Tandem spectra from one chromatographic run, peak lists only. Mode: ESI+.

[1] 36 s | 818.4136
[105.070,1]; [119.085,9]; [135.080,2]; [267.122,2]; [281.137,5];
[295.116,1]; [387.180,26]; [397.198,1]; [404.205,19]; [415.211,100];
[432.237,61]; [818.409,39]

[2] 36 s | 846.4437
[119.086,12]; [135.080,4]; [281.138,10]; [295.118,3]; [397.200,3];
[413.893,1]; [415.210,100]; [432.237,52]; [846.440,21]

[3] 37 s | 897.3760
[415.211,1]; [453.166,100]; [454.164,2]; [455.169,3]; [481.169,2];
[482.167,3]; [483.167,60]; [483.249,2]; [511.127,1]; [897.369,39]

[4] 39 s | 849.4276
[119.085,17]; [120.089,7]; [121.092,2]; [135.080,4]; [136.084,2];
[281.136,5]; [282.140,5]; [283.145,3]; [415.211,52]; [416.215,100];
[417.218,96]; [418.219,51]; [432.237,29]; [433.242,60]; [434.242,59];
[435.246,31]; [437.192,2]; [453.165,4]

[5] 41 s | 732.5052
[318.299,82]; [415.208,4]; [415.227,1]; [432.240,3]; [437.199,2];
[438.202,2]; [453.168,60]; [454.168,100]

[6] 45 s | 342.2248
[149.095,9]; [163.108,4]; [165.092,4]; [191.107,7]; [201.163,8];
[219.099,5]; [229.159,13]; [237.110,7]; [247.171,10]; [257.154,8];
[275.165,32]; [279.196,45]; [293.175,41]; [301.142,100]; [307.225,12];
[325.200,80]; [325.241,6]; [342.225,61]

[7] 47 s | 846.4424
[119.086,9]; [135.080,3]; [281.138,8]; [295.118,2]; [397.200,2];
[415.211,100]; [432.238,34]; [846.441,17]

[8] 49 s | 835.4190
[287.145,2]; [419.187,1]; [420.185,1]; [420.217,2]; [421.220,100];
[437.193,19]; [453.162,1]; [835.419,69]

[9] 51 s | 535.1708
[437.194,12]; [453.165,100]; [475.147,21]; [535.167,37]

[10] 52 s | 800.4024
[119.086,9]; [135.080,3]; [281.140,5]; [313.120,8]; [369.183,49];
[386.208,32]; [397.196,3]; [399.199,2]; [402.222,2]; [415.212,100];
[432.238,44]; [437.189,4]; [449.141,4]; [449.167,3]; [453.167,5];
[454.165,2]; [522.234,4]; [783.378,3]

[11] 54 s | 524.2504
[331.131,9]; [339.043,1]; [377.092,4]; [387.195,8]; [395.101,18];
[433.154,7]; [451.164,100]; [507.229,7]; [524.256,19]

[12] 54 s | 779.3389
[365.136,70]; [436.166,1]; [437.194,100]; [453.165,2]; [779.338,31]

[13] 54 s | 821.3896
[407.183,86]; [407.261,1]; [423.155,3]; [437.193,100]; [453.167,34];
[479.241,6]; [821.385,60]

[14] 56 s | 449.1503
[59.062,4]; [119.092,1]; [133.063,2]; [254.975,2]; [260.989,6];
[315.099,1]; [337.021,31]; [351.101,4]; [367.138,3]; [367.192,1];
[367.213,1]; [381.117,3]; [391.155,1]; [393.051,2]; [393.089,83];
[404.786,2]; [432.217,1]; [449.147,100]

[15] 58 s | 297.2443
[69.073,5]; [83.090,4]; [121.028,4]; [135.114,6]; [149.023,100];
[149.135,6]; [150.027,89]; [183.138,4]; [205.088,15]; [206.090,37];
[243.212,4]; [247.206,7]; [261.225,5]; [265.221,16]; [279.165,6];
[279.233,29]; [280.161,39]; [297.240,37]

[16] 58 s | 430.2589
[88.113,95]; [115.076,12]; [119.085,4]; [120.087,3]; [133.063,12];
[133.100,2]; [251.129,6]; [263.132,5]; [279.123,9]; [303.242,3];
[345.285,2]; [349.238,4]; [395.188,4]; [395.285,3]; [413.195,9];
[413.224,26]; [413.306,11]; [430.256,100]

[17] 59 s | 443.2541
[59.063,23]; [88.113,1]; [100.106,1]; [101.109,2]; [119.086,2];
[130.155,1]; [135.083,1]; [147.117,2]; [323.194,1]; [360.957,1];
[398.185,1]; [398.204,2]; [408.325,2]; [426.336,1]; [443.254,100]

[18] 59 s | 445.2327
[59.062,21]; [60.082,1]; [102.129,4]; [103.083,3]; [103.129,1];
[119.087,3]; [120.089,3]; [120.099,2]; [167.081,1]; [333.086,1];
[333.105,2]; [385.192,1]; [387.131,1]; [392.319,1]; [427.199,1];
[428.218,20]; [445.236,100]

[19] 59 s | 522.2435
[88.113,1]; [105.069,6]; [119.051,2]; [260.996,3]; [265.104,4];
[337.021,8]; [385.169,4]; [393.086,32]; [447.712,2]; [449.147,100];
[466.164,2]; [481.333,1]; [505.220,42]; [522.243,47]

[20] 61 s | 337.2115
[59.063,51]; [91.055,1]; [119.086,2]; [129.072,1]; [133.064,7];
[144.091,1]; [149.138,1]; [159.119,3]; [187.109,2]; [214.951,1];
[216.946,3]; [276.957,1]; [279.093,5]; [305.212,2]; [319.246,1];
[319.265,2]; [337.214,100]

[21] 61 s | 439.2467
[59.064,3]; [101.112,3]; [111.042,4]; [119.086,79]; [133.064,8];
[229.118,3]; [261.112,42]; [263.128,4]; [305.179,8]; [337.199,4];
[338.199,5]; [338.209,2]; [379.137,2]; [381.173,2]; [398.226,7];
[407.273,8]; [422.336,8]; [439.248,100]

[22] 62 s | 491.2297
[59.063,15]; [85.030,1]; [105.110,1]; [146.973,1]; [178.127,1];
[377.332,1]; [403.196,1]; [409.168,3]; [431.207,1]; [431.242,1];
[432.214,8]; [456.285,1]; [456.318,1]; [473.315,1]; [474.332,1];
[491.233,100]

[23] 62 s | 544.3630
[88.113,11]; [129.102,1]; [130.103,1]; [184.073,12]; [185.077,1];
[186.085,1]; [227.075,1]; [230.249,2]; [261.118,1]; [274.272,1];
[457.283,2]; [484.164,1]; [526.327,1]; [527.181,1]; [527.208,1];
[527.254,1]; [527.301,1]; [544.356,100]

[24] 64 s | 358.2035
[59.062,8]; [173.131,6]; [193.120,5]; [221.118,7]; [253.142,7];
[256.965,37]; [263.236,5]; [277.177,5]; [281.215,11]; [309.208,23];
[309.242,15]; [313.143,14]; [323.258,7]; [341.094,100]; [341.190,9];
[341.230,12]; [341.267,13]; [358.202,56]

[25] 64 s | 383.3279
[59.063,1]; [71.062,2]; [81.071,1]; [133.065,2]; [163.147,1];
[231.104,2]; [233.118,1]; [249.110,1]; [301.142,22]; [323.188,1];
[333.276,2]; [339.001,1]; [351.252,1]; [365.303,2]; [365.328,1];
[366.261,1]; [366.304,1]; [383.330,100]

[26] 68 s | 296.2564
[57.073,2]; [121.028,2]; [149.023,100]; [205.085,17]; [223.094,1];
[279.159,27]; [296.255,12]

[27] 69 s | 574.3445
[86.097,1]; [131.007,1]; [149.022,11]; [205.084,8]; [274.273,1];
[279.158,28]; [296.195,2]; [296.255,9]; [335.240,1]; [335.264,1];
[385.275,9]; [391.290,7]; [425.322,1]; [461.337,1]; [515.275,20];
[539.348,1]; [557.421,2]; [574.346,100]

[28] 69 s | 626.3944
[184.072,29]; [550.329,3]; [568.339,100]; [626.392,19]

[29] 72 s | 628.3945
[184.072,20]; [185.076,7]; [186.076,4]; [385.273,1]; [507.200,1];
[525.191,1]; [551.322,2]; [552.345,3]; [569.340,15]; [570.254,2];
[570.346,100]; [590.323,1]; [598.304,5]; [628.395,22]

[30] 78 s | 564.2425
[119.086,1]; [133.064,6]; [179.982,2]; [279.122,4]; [367.193,4];
[395.190,1]; [397.211,1]; [413.195,15]; [423.231,1]; [461.203,2];
[503.187,54]; [521.205,6]; [546.337,1]; [547.264,9]; [547.334,1];
[564.246,100]

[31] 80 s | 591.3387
[59.063,7]; [104.108,3]; [146.981,10]; [292.234,2]; [386.274,7];
[407.258,3]; [408.259,16]; [531.247,14]; [532.250,100]; [574.249,3];
[574.408,11]

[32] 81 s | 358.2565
[115.039,5]; [133.102,3]; [137.059,3]; [165.055,4]; [173.132,3];
[175.108,4]; [179.107,3]; [193.121,12]; [221.118,13]; [249.180,5];
[253.141,19]; [256.963,9]; [277.178,4]; [281.210,36]; [309.203,100];
[341.094,21]; [341.262,3]; [358.257,22]

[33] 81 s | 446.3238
[59.063,7]; [88.110,3]; [119.085,2]; [256.967,2]; [326.205,2];
[347.282,2]; [361.269,4]; [364.226,2]; [379.317,3]; [387.250,83];
[405.318,3]; [411.312,2]; [411.341,2]; [415.216,3]; [428.385,6];
[429.202,2]; [429.328,6]; [446.324,100]

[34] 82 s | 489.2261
[59.063,22]; [105.072,2]; [112.048,1]; [119.084,2]; [120.088,2];
[147.115,1]; [249.125,2]; [369.176,1]; [392.344,3]; [415.204,2];
[415.226,1]; [416.200,2]; [416.228,3]; [472.282,11]; [472.311,1];
[487.672,1]; [489.228,100]

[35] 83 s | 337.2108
[59.063,100]; [187.103,2]; [279.086,1]; [279.098,4]; [305.246,1];
[319.262,1]

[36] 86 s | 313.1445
[59.063,4]; [91.055,61]; [109.100,4]; [149.022,100]; [205.087,33];
[212.094,3]; [226.979,2]; [229.147,2]; [239.063,6]; [272.152,2];
[281.203,3]; [281.236,3]; [281.245,4]; [295.194,2]; [295.263,6];
[296.182,8]; [296.234,3]; [313.143,62]

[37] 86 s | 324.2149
[95.083,5]; [96.089,5]; [105.033,2]; [137.135,4]; [141.068,3];
[149.025,35]; [163.149,6]; [205.085,19]; [223.105,5]; [241.040,2];
[279.087,12]; [279.155,27]; [289.218,2]; [289.251,13]; [307.229,12];
[307.251,4]; [307.264,2]; [324.216,100]

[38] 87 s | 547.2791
[59.062,11]; [89.058,1]; [119.086,5]; [133.088,1]; [184.071,54];
[185.075,14]; [301.134,1]; [383.144,4]; [404.237,1]; [413.199,2];
[417.152,1]; [427.171,1]; [488.226,2]; [529.343,4]; [529.374,4];
[530.271,1]; [530.376,14]; [547.281,100]

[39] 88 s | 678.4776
[133.084,2]; [165.091,1]; [177.113,3]; [184.075,6]; [291.236,6];
[400.331,1]; [616.293,2]; [617.153,1]; [617.187,3]; [618.139,1];
[618.183,16]; [618.327,2]; [619.294,2]; [635.292,1]; [660.390,5];
[661.338,2]; [661.450,15]; [678.474,100]

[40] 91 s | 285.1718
[55.052,4]; [59.061,4]; [67.053,10]; [83.086,5]; [95.089,8];
[142.085,11]; [155.031,19]; [165.007,7]; [181.004,5]; [201.121,17];
[207.215,8]; [211.162,6]; [229.105,9]; [250.185,4]; [253.210,15];
[267.166,100]; [268.161,9]; [285.170,89]

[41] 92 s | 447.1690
[59.062,3]; [147.114,4]; [223.053,2]; [241.064,1]; [259.012,4];
[267.155,5]; [267.167,11]; [271.204,2]; [285.170,1]; [301.148,1];
[327.183,15]; [327.214,4]; [335.046,4]; [335.181,4]; [387.238,4];
[388.248,3]; [391.107,8]; [447.170,100]

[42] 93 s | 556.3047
[89.060,12]; [133.085,23]; [177.111,15]; [221.138,4]; [239.150,2];
[261.244,1]; [265.166,2]; [283.172,3]; [327.203,5]; [371.228,100];
[415.282,42]; [497.340,2]; [498.344,9]; [539.415,16]; [556.300,40]

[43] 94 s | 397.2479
[59.064,28]; [88.113,2]; [119.028,5]; [123.114,1]; [133.060,4];
[133.071,3]; [135.080,2]; [135.089,3]; [161.085,3]; [232.905,2];
[263.129,9]; [281.163,2]; [361.320,2]; [379.304,7]; [379.313,3];
[379.322,4]; [379.348,3]; [397.249,100]

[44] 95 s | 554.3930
[104.108,2]; [184.073,11]; [413.263,1]; [478.330,6]; [496.340,100];
[554.390,15]

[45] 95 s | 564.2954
[88.118,1]; [111.038,2]; [119.086,33]; [133.064,11]; [263.125,3];
[263.133,2]; [279.125,12]; [286.179,3]; [313.272,2]; [363.251,1];
[413.180,2]; [413.205,9]; [427.173,2]; [475.216,2]; [503.209,7];
[534.290,6]; [547.271,100]; [547.312,10]

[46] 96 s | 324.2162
[115.073,4]; [121.036,7]; [123.081,11]; [149.024,100]; [205.083,68];
[241.061,21]; [279.093,45]; [279.156,88]; [289.173,60]; [307.202,24];
[307.263,12]; [307.279,27]; [307.290,18]

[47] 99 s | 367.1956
[88.113,11]; [89.117,4]; [119.017,1]; [133.031,1]; [191.040,1];
[219.070,1]; [231.073,1]; [301.140,1]; [322.312,1]; [335.259,1];
[367.194,100]

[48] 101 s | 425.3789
[85.030,4]; [89.060,21]; [90.063,4]; [133.085,29]; [134.090,12];
[151.096,3]; [177.110,6]; [178.122,3]; [195.128,4]; [239.149,100];
[240.152,88]; [365.262,3]; [367.186,7]; [367.204,3]; [369.056,3];
[407.342,3]; [408.268,3]; [408.340,88]

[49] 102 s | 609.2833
[104.107,5]; [184.072,35]; [185.076,5]; [186.077,3]; [313.145,4];
[314.148,4]; [331.221,5]; [367.195,9]; [478.325,7]; [478.360,4];
[490.190,4]; [493.239,17]; [496.329,4]; [497.347,5]; [522.325,4];
[522.358,37]; [549.259,14]; [609.284,100]

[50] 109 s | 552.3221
[59.064,3]; [88.113,17]; [119.083,3]; [149.022,1]; [184.075,1];
[205.089,3]; [235.145,1]; [237.167,2]; [282.064,1]; [411.302,4];
[411.320,1]; [492.228,1]; [492.249,2]; [494.243,6]; [509.255,3];
[509.282,1]; [535.291,1]; [552.320,100]

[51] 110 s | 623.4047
[184.074,100]; [185.077,19]; [343.194,84]

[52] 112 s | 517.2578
[103.125,3]; [119.044,4]; [119.087,31]; [263.131,5]; [306.243,3];
[307.115,3]; [327.293,3]; [328.301,6]; [383.168,8]; [397.160,11];
[397.195,5]; [455.169,4]; [457.290,3]; [458.291,27]; [461.162,8];
[500.300,9]; [502.327,4]; [517.254,100]

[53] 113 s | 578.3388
[88.113,16]; [229.005,3]; [279.153,2]; [282.277,21]; [283.260,3];
[298.272,2]; [300.288,14]; [393.098,3]; [435.168,4]; [437.322,3];
[438.291,1]; [449.132,1]; [449.149,2]; [457.200,12]; [468.170,1];
[518.255,11]; [520.333,2]; [578.332,100]

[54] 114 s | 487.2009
[59.060,1]; [184.069,1]; [209.078,2]; [219.055,11]; [280.983,1];
[301.142,1]; [353.125,7]; [427.234,1]; [469.322,1]; [487.201,100]

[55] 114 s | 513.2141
[184.072,2]; [185.077,1]; [186.077,1]; [250.986,2]; [383.272,1];
[393.183,2]; [457.153,100]; [495.347,2]; [513.214,45]

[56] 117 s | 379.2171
[100.111,1]; [101.110,2]; [232.073,6]; [250.084,11]; [318.185,1];
[319.118,1]; [319.192,100]; [320.190,4]; [337.207,2]; [347.254,2];
[362.214,3]; [379.218,9]

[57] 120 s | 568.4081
[104.108,2]; [184.073,10]; [492.344,7]; [510.356,100]; [568.409,16]

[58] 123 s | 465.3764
[88.115,16]; [89.060,10]; [117.009,18]; [161.099,21]; [171.142,33];
[195.035,21]; [213.051,63]; [225.055,13]; [259.013,100]; [283.165,12];
[283.179,71]; [293.298,17]; [293.312,19]; [301.140,34]; [311.315,44];
[357.083,16]; [448.222,71]; [448.245,32]

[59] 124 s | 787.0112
[104.105,1]; [184.063,1]; [473.258,16]; [473.273,6]; [509.225,3];
[510.352,6]; [510.377,2]; [511.352,4]; [511.381,2]; [532.339,100];
[533.336,9]; [787.002,38]

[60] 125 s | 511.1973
[86.097,3]; [104.107,22]; [105.110,7]; [125.000,5]; [184.073,100];
[185.076,26]; [258.110,3]; [328.294,6]; [434.279,2]; [455.137,16];
[492.351,4]; [493.348,53]; [511.195,32]

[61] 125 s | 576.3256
[88.113,13]; [119.085,9]; [133.063,2]; [235.152,1]; [263.129,4];
[307.116,2]; [397.200,4]; [411.176,1]; [531.272,30]; [574.475,1];
[576.327,100]

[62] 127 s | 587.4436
[59.062,42]; [101.107,17]; [301.143,10]; [412.311,35]; [527.182,53];
[527.206,27]; [527.216,40]; [531.120,100]; [531.346,40]; [552.428,41]

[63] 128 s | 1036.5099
[119.084,3]; [263.132,1]; [307.111,1]; [397.199,5]; [411.180,4];
[489.228,1]; [506.366,4]; [531.274,100]; [547.265,1]; [548.301,52];
[1036.510,38]

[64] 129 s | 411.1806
[59.062,5]; [133.063,50]; [133.088,4]; [177.118,4]; [277.103,4];
[296.182,3]; [304.702,7]; [310.148,3]; [310.171,23]; [327.075,8];
[327.087,7]; [351.196,11]; [351.223,10]; [369.129,4]; [375.324,4];
[393.339,12]; [402.799,3]; [411.182,100]

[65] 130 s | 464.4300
[88.113,14]; [171.138,26]; [292.300,100]; [310.310,69]; [390.278,13];
[421.263,4]; [446.304,68]; [464.434,20]

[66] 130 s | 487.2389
[133.040,1]; [135.118,1]; [151.053,3]; [209.086,1]; [217.098,9];
[235.110,17]; [281.067,13]; [426.245,1]; [427.206,3]; [431.163,1];
[443.276,1]; [444.255,2]; [487.236,100]

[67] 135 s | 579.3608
[300.196,2]; [301.140,100]; [301.214,33]; [519.122,1]; [519.227,2];
[579.354,13]

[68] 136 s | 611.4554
[295.193,80]; [313.204,2]; [355.217,5]; [355.237,1]; [551.431,100];
[553.246,2]; [569.447,1]; [611.464,20]

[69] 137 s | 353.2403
[59.060,10]; [60.063,4]; [74.095,7]; [127.081,5]; [151.110,16];
[153.101,6]; [165.159,8]; [167.143,2]; [215.127,9]; [270.105,11];
[295.192,100]; [295.219,12]; [297.127,28]; [303.228,3]; [317.292,6];
[321.280,6]; [335.259,15]; [335.292,38]

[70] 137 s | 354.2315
[59.049,1]; [59.062,2]; [128.080,1]; [163.167,1]; [183.072,1];
[211.111,2]; [271.938,1]; [294.245,3]; [295.193,100]; [296.205,10];
[312.288,2]; [313.203,4]; [313.212,2]; [319.282,4]; [336.237,5];
[336.304,1]; [337.325,2]; [354.230,42]

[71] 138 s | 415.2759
[119.085,22]; [135.082,2]; [281.146,2]; [295.193,100]; [296.198,3];
[313.211,3]; [355.140,1]; [355.217,28]; [355.276,1]; [373.230,2];
[415.276,9]

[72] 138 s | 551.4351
[119.085,11]; [120.090,8]; [135.081,3]; [175.065,5]; [184.073,15];
[237.166,8]; [238.168,9]; [279.138,5]; [295.192,100]; [309.134,9];
[313.195,3]; [414.188,3]; [491.203,4]; [491.257,9]; [516.336,4];
[533.302,6]; [533.371,6]; [534.291,62]

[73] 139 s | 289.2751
[89.062,100]; [107.070,83]; [146.918,10]; [226.223,12]; [236.126,13];
[254.218,26]; [272.230,27]

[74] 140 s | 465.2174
[131.082,8]; [197.069,7]; [208.120,5]; [220.124,43]; [223.150,24];
[225.066,12]; [235.148,100]; [237.158,17]; [237.171,14]; [251.140,7];
[293.300,18]; [299.124,8]; [301.139,6]; [301.210,5]; [331.149,90];
[345.220,5]; [405.216,6]; [465.224,46]

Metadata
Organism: Mus musculus
Sample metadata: genotype: wild type; material: tibialis anterior skeletal muscle; method: positive mode
Title: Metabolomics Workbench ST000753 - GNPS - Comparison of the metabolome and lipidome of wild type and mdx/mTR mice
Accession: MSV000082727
